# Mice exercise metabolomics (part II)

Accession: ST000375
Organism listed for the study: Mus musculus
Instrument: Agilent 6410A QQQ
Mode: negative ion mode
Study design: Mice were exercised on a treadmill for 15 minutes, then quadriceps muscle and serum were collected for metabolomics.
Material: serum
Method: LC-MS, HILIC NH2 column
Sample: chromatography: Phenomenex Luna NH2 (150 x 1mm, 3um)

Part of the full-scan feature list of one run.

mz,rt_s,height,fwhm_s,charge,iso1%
154.946,435,1.9e3,13,1,16
180.990,435,1.2e3,34,-,-
380.975,435,9.3e2,32,-,-
250.042,435,9.0e2,46,-,-
194.907,436,1.8e3,247,-,-
234.925,436,8.2e2,20,-,-
136.937,438,9.6e2,60,-,-
276.055,438,8.1e2,17,-,-
146.028,438,6.7e2,18,-,-
171.140,439,2.3e3,112,-,-
344.980,439,6.9e2,38,-,-
265.149,440,1.0e3,48,-,-
314.908,440,9.3e2,45,-,-
177.043,441,1.3e3,151,-,-
330.080,442,7.7e2,13,-,-
331.100,442,7.5e2,16,-,-
209.936,443,1.3e3,21,-,-
233.001,443,7.9e2,6,-,-
329.097,444,9.3e2,11,-,-
276.051,444,8.7e2,8,-,-
144.068,444,7.4e2,41,-,-
257.929,444,7.4e2,16,-,-
271.160,445,1.0e3,24,-,-
284.269,445,8.8e2,72,-,-
430.973,446,7.1e2,25,-,-
417.076,448,1.5e3,8,-,-
329.092,449,9.3e2,8,-,-
271.156,449,8.0e2,8,-,-
194.986,449,6.8e2,6,-,-
326.030,451,8.0e2,13,-,-
286.106,452,8.6e2,17,-,-
130.994,453,1.7e3,242,-,-
180.994,453,1.2e3,8,-,-
327.024,453,6.6e2,4,-,-
280.150,454,1.2e3,11,-,-
365.032,454,9.6e2,76,-,-
257.925,454,8.4e2,40,-,-
262.065,456,7.3e2,10,-,-
345.093,457,1.4e3,11,-,-
330.975,457,1.2e3,58,-,-
330.083,457,9.3e2,64,-,-
341.034,458,6.8e2,24,-,-
194.990,459,7.5e2,18,-,-
244.988,459,6.7e2,12,-,-
427.261,460,1.6e3,9,1,29
329.096,460,9.7e2,12,-,-
444.978,460,8.8e2,81,-,-
331.098,460,8.2e2,29,-,-
271.086,462,1.1e3,78,-,-
271.156,462,9.3e2,16,-,-
288.068,463,8.5e2,46,-,-
327.015,463,6.8e2,20,-,-
694.956,466,1.0e3,111,-,-
275.105,466,7.2e2,14,-,-
230.988,468,1.5e3,86,-,-
329.093,468,7.6e2,16,-,-
235.180,469,1.2e3,22,-,-
209.069,469,1.0e3,27,-,-
544.968,469,9.7e2,64,-,-
271.161,470,9.3e2,9,-,-
225.081,470,7.8e2,24,-,-
287.911,471,8.5e2,11,-,-
365.028,471,7.6e2,9,-,-
199.171,472,1.2e3,113,-,-
250.043,472,8.8e2,25,-,-
136.936,472,8.5e2,41,-,-
262.061,473,8.1e2,26,-,-
176.983,475,9.3e2,30,-,-
250.038,475,8.6e2,11,-,-
388.129,475,7.7e2,33,-,-
194.986,475,7.3e2,11,-,-
430.974,476,7.3e2,17,-,-
594.962,477,8.7e2,182,-,-
241.217,478,9.9e2,26,-,-
211.066,478,7.7e2,22,-,-
208.073,479,1.8e3,53,-,-
228.165,479,1.4e3,11,-,-
209.936,480,1.1e3,41,-,-
284.267,480,1.0e3,76,-,-
435.083,480,8.3e2,44,-,-
228.161,481,1.0e3,10,-,-
230.987,482,1.5e3,12,-,-
280.984,482,1.3e3,67,-,-
330.970,483,1.0e3,10,-,-
234.005,483,8.5e2,69,-,-
271.160,484,1.0e3,14,-,-
257.925,485,9.0e2,10,-,-
259.922,485,7.1e2,14,-,-
208.071,486,1.7e3,19,-,-
316.066,486,9.0e2,20,-,-
241.218,486,8.9e2,34,-,-
329.096,486,8.5e2,30,-,-
257.929,486,7.6e2,11,-,-
330.922,488,1.6e3,5,-,-
494.971,488,8.5e2,64,-,-
273.155,488,8.3e2,10,-,-
195.031,488,7.6e2,7,-,-
345.089,489,1.5e3,142,-,-
330.978,489,1.1e3,34,-,-
276.052,489,7.1e2,10,-,-
